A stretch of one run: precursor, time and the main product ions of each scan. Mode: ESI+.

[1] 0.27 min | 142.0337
142.035 Th / 100
124.023 Th / 42
137.030 Th / 23
119.018 Th / 22
120.029 Th / 20
101.005 Th / 15
110.999 Th / 12
132.049 Th / 12
126.973 Th / 8
116.051 Th / 8

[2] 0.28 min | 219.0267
219.026 Th / 100
177.023 Th / 37
129.002 Th / 35
147.013 Th / 24
161.028 Th / 19
159.008 Th / 12
173.031 Th / 10
98.973 Th / 10
179.021 Th / 9
186.107 Th / 9

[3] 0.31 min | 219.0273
219.029 Th / 100
147.012 Th / 56
201.087 Th / 33
200.093 Th / 27
129.001 Th / 26
177.024 Th / 25
199.038 Th / 21
148.061 Th / 19
161.034 Th / 17
200.042 Th / 16

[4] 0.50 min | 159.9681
159.966 Th / 100
97.966 Th / 53
141.957 Th / 43
116.984 Th / 21
131.977 Th / 19
98.974 Th / 19
99.981 Th / 16
143.994 Th / 14
107.046 Th / 13
136.985 Th / 12

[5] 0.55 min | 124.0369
124.037 Th / 100
123.054 Th / 15
123.117 Th / 5
123.293 Th / 4

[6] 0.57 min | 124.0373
124.037 Th / 100
84.957 Th / 9
93.020 Th / 9
95.047 Th / 7
106.029 Th / 5

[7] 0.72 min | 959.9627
959.968 Th / 100
957.990 Th / 24
564.291 Th / 13
563.538 Th / 11
922.003 Th / 11
508.502 Th / 10
747.798 Th / 10
650.900 Th / 9
922.059 Th / 9
754.472 Th / 9

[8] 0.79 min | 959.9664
959.954 Th / 100
958.020 Th / 22
204.956 Th / 17
297.016 Th / 17
957.512 Th / 16
370.451 Th / 15
352.077 Th / 14
698.029 Th / 13
480.109 Th / 12
660.522 Th / 12

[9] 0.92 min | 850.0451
808.006 Th / 100
850.054 Th / 26
809.005 Th / 15
267.066 Th / 9
716.081 Th / 8
677.979 Th / 7
385.921 Th / 7
543.911 Th / 7
359.952 Th / 6
675.977 Th / 6

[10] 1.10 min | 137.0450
137.046 Th / 100
133.974 Th / 8

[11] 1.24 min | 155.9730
155.973 Th / 100
132.956 Th / 78
150.964 Th / 37
142.955 Th / 33
133.980 Th / 29
129.994 Th / 25
139.047 Th / 21
134.977 Th / 20
111.986 Th / 18
98.971 Th / 17

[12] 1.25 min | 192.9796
192.978 Th / 100
135.043 Th / 30
116.963 Th / 22
151.968 Th / 17
164.950 Th / 16
167.976 Th / 15
150.966 Th / 13
164.030 Th / 13
134.997 Th / 11
164.989 Th / 11

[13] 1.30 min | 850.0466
808.000 Th / 100
850.045 Th / 60
808.997 Th / 16
299.933 Th / 9
394.981 Th / 8
248.917 Th / 7
746.038 Th / 7
448.006 Th / 7
271.173 Th / 7
379.656 Th / 6

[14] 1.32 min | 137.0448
137.044 Th / 100
126.030 Th / 17
118.939 Th / 12
79.018 Th / 7

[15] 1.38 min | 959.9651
959.956 Th / 100
957.990 Th / 36
633.634 Th / 13
399.985 Th / 12
271.079 Th / 11
581.032 Th / 10
454.430 Th / 10
697.974 Th / 10
475.650 Th / 8
506.431 Th / 8

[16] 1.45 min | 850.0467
807.996 Th / 100
850.046 Th / 51
675.985 Th / 19
808.995 Th / 15
451.955 Th / 12
319.939 Th / 10
523.944 Th / 8
175.987 Th / 7
674.929 Th / 7
543.956 Th / 6

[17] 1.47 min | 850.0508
808.002 Th / 100
850.049 Th / 27
808.982 Th / 10
809.005 Th / 10
563.965 Th / 9
675.971 Th / 8
720.928 Th / 7
419.967 Th / 7
810.012 Th / 7
636.990 Th / 6

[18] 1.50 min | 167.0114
84.957 Th / 100
125.985 Th / 95
143.996 Th / 60
102.969 Th / 25
130.970 Th / 21
120.080 Th / 17
162.009 Th / 15
139.042 Th / 13
125.063 Th / 11
133.032 Th / 10

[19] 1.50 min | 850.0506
808.003 Th / 100
850.044 Th / 57
808.993 Th / 23
675.980 Th / 9
695.982 Th / 9
616.605 Th / 8
207.065 Th / 7
786.107 Th / 6
575.886 Th / 6
353.911 Th / 5

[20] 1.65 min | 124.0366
124.037 Th / 100
88.979 Th / 11
121.030 Th / 8
114.012 Th / 8
118.960 Th / 7

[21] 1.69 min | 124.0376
124.039 Th / 100
115.943 Th / 21
106.072 Th / 8
113.962 Th / 8

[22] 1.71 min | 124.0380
124.037 Th / 100
113.965 Th / 11
82.008 Th / 7
97.009 Th / 7
107.006 Th / 6
84.951 Th / 5

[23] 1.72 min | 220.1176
220.114 Th / 100
90.052 Th / 21
196.143 Th / 8
185.103 Th / 8
184.089 Th / 6
203.142 Th / 6
132.101 Th / 6
137.069 Th / 6
142.079 Th / 6
131.042 Th / 6

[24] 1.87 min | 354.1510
354.155 Th / 100
224.087 Th / 59
147.058 Th / 41
120.078 Th / 17
352.156 Th / 14
263.033 Th / 13
328.142 Th / 11
86.093 Th / 11
136.072 Th / 11
127.040 Th / 10

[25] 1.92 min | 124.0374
124.038 Th / 100
113.959 Th / 10
116.002 Th / 10
94.027 Th / 9
99.020 Th / 5
95.045 Th / 4

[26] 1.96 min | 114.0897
114.090 Th / 100
106.059 Th / 4
90.943 Th / 3
100.940 Th / 3
86.090 Th / 3
81.056 Th / 3
79.055 Th / 3

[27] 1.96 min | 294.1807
294.178 Th / 100
129.104 Th / 54
277.116 Th / 41
85.081 Th / 21
249.111 Th / 20
178.076 Th / 18
211.041 Th / 18
246.078 Th / 18
183.030 Th / 17
274.196 Th / 17

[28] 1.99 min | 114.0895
114.089 Th / 100
90.947 Th / 7
108.951 Th / 5
97.024 Th / 2

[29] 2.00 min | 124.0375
124.037 Th / 100
119.016 Th / 8
104.029 Th / 7
122.099 Th / 3

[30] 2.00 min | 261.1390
261.139 Th / 100
132.104 Th / 19
239.096 Th / 19
84.047 Th / 18
201.063 Th / 16
218.037 Th / 16
184.076 Th / 15
198.037 Th / 15
164.106 Th / 15
173.055 Th / 15

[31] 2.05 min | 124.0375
124.037 Th / 100
113.960 Th / 9
90.948 Th / 7
117.952 Th / 6

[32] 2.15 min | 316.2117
277.130 Th / 100
316.207 Th / 51
297.094 Th / 49
132.044 Th / 34
314.161 Th / 34
314.075 Th / 31
240.141 Th / 28
203.137 Th / 28
279.174 Th / 27
116.070 Th / 24

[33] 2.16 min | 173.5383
161.011 Th / 100
148.036 Th / 63
170.017 Th / 53
147.013 Th / 28
113.960 Th / 22
161.045 Th / 17
162.029 Th / 15
116.049 Th / 13
162.056 Th / 10
116.971 Th / 9

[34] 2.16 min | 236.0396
162.054 Th / 100
236.036 Th / 81
221.023 Th / 59
163.059 Th / 25
192.986 Th / 22
212.019 Th / 21
220.030 Th / 20
144.044 Th / 19
136.084 Th / 15
189.993 Th / 15

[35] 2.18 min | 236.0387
162.054 Th / 100
221.019 Th / 77
226.014 Th / 40
220.996 Th / 24
198.023 Th / 22
95.048 Th / 18
221.066 Th / 18
134.058 Th / 17
163.040 Th / 17
216.057 Th / 17

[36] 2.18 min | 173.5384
161.013 Th / 100
148.038 Th / 98
170.016 Th / 50
162.034 Th / 34
113.963 Th / 31
109.967 Th / 30
171.034 Th / 26
147.013 Th / 19
137.964 Th / 19
88.013 Th / 10

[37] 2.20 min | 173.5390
161.013 Th / 100
113.961 Th / 48
170.015 Th / 46
148.037 Th / 27
162.025 Th / 24
147.014 Th / 22
155.971 Th / 19
131.980 Th / 14
161.049 Th / 14
162.056 Th / 14

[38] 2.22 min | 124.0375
124.038 Th / 100
113.962 Th / 31

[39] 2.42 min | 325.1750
325.177 Th / 100
323.128 Th / 14
282.900 Th / 13
294.149 Th / 10
213.190 Th / 9
281.068 Th / 9
151.040 Th / 9
279.143 Th / 9
131.048 Th / 8
267.299 Th / 8

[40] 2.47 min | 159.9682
144.042 Th / 100
140.075 Th / 37
144.987 Th / 35
113.962 Th / 34
116.039 Th / 33
93.963 Th / 31
136.074 Th / 31
128.946 Th / 29
159.970 Th / 29
114.962 Th / 27

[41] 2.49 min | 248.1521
248.153 Th / 100
225.092 Th / 58
229.201 Th / 24
155.118 Th / 21
226.092 Th / 10
112.110 Th / 10
119.048 Th / 7
227.146 Th / 6
129.136 Th / 5
240.143 Th / 5

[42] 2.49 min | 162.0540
162.053 Th / 100
116.050 Th / 18
148.027 Th / 8
159.048 Th / 8
76.004 Th / 5
141.007 Th / 5
101.004 Th / 5
139.025 Th / 5
142.960 Th / 4
138.022 Th / 4

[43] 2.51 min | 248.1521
248.153 Th / 100
225.090 Th / 69
229.202 Th / 36
155.118 Th / 22
226.092 Th / 14
112.110 Th / 11
129.137 Th / 9
230.200 Th / 8
227.146 Th / 7
119.047 Th / 6

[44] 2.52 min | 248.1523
248.152 Th / 100
225.090 Th / 51
229.199 Th / 19
155.117 Th / 17
112.109 Th / 10
226.092 Th / 7
129.138 Th / 6
230.204 Th / 4
197.111 Th / 3
227.145 Th / 3

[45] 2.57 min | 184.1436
184.145 Th / 100
159.968 Th / 32
141.959 Th / 20
97.967 Th / 13
179.077 Th / 9
97.088 Th / 7
170.949 Th / 7
182.036 Th / 7
163.023 Th / 7
122.058 Th / 6

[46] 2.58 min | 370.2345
327.198 Th / 100
156.079 Th / 86
368.169 Th / 84
324.231 Th / 78
337.184 Th / 69
363.809 Th / 67
246.077 Th / 59
83.058 Th / 53
84.084 Th / 53
251.073 Th / 52

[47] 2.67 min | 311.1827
311.181 Th / 100
265.252 Th / 47
309.174 Th / 47
83.082 Th / 41
309.277 Th / 36
247.245 Th / 29
309.131 Th / 22
305.180 Th / 20
309.220 Th / 19
171.068 Th / 18

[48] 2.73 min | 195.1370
135.116 Th / 100
135.042 Th / 40
133.104 Th / 31
173.972 Th / 22
149.128 Th / 21
176.117 Th / 21
187.120 Th / 20
136.115 Th / 19
99.041 Th / 19
169.031 Th / 17

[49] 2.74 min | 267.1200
267.119 Th / 100
248.122 Th / 14
265.100 Th / 12
232.046 Th / 11
206.119 Th / 10
170.136 Th / 10
131.047 Th / 9
139.059 Th / 9
170.085 Th / 9
175.104 Th / 8

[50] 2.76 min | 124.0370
124.039 Th / 100
113.960 Th / 11
89.940 Th / 6
90.943 Th / 5
114.027 Th / 5
114.964 Th / 4
121.059 Th / 3

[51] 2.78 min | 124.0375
124.037 Th / 100
113.966 Th / 14
99.947 Th / 4

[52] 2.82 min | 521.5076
507.497 Th / 100
498.497 Th / 52
519.236 Th / 45
229.123 Th / 25
344.042 Th / 21
136.071 Th / 20
164.109 Th / 19
307.172 Th / 19
221.091 Th / 19
499.024 Th / 18

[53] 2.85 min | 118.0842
118.085 Th / 100
98.975 Th / 11

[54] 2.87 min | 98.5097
96.006 Th / 100
87.002 Th / 67
95.008 Th / 56
90.946 Th / 26

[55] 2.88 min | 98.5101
96.008 Th / 100
87.002 Th / 84
95.926 Th / 11
96.133 Th / 10

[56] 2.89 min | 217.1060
217.104 Th / 100
173.984 Th / 23
195.019 Th / 21
150.962 Th / 13
120.080 Th / 13
84.956 Th / 11
143.044 Th / 11
183.954 Th / 10
210.972 Th / 8
210.131 Th / 8

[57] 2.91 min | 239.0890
239.088 Th / 100
230.123 Th / 12
216.970 Th / 11
166.934 Th / 10
123.044 Th / 10
152.046 Th / 10
165.054 Th / 10
176.954 Th / 9
119.059 Th / 9
198.988 Th / 9

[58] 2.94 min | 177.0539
177.052 Th / 100
145.025 Th / 47
85.063 Th / 14
158.088 Th / 14
141.058 Th / 14
164.046 Th / 14
74.933 Th / 13
87.059 Th / 13
131.002 Th / 13
173.048 Th / 12

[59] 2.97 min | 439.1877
439.192 Th / 100
201.053 Th / 48
323.092 Th / 30
422.152 Th / 25
273.151 Th / 23
150.052 Th / 19
437.246 Th / 19
321.210 Th / 18
303.093 Th / 17
235.081 Th / 17

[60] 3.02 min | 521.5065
498.492 Th / 100
507.492 Th / 100
206.118 Th / 69
446.654 Th / 25
519.250 Th / 25
169.101 Th / 25
321.930 Th / 24
262.037 Th / 23
508.509 Th / 23
167.021 Th / 22

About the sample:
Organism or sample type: Mus musculus
MS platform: maXis
Preparation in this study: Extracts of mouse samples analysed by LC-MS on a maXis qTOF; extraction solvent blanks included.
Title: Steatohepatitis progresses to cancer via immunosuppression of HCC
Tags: HCC, NAFLD, NASH
MassIVE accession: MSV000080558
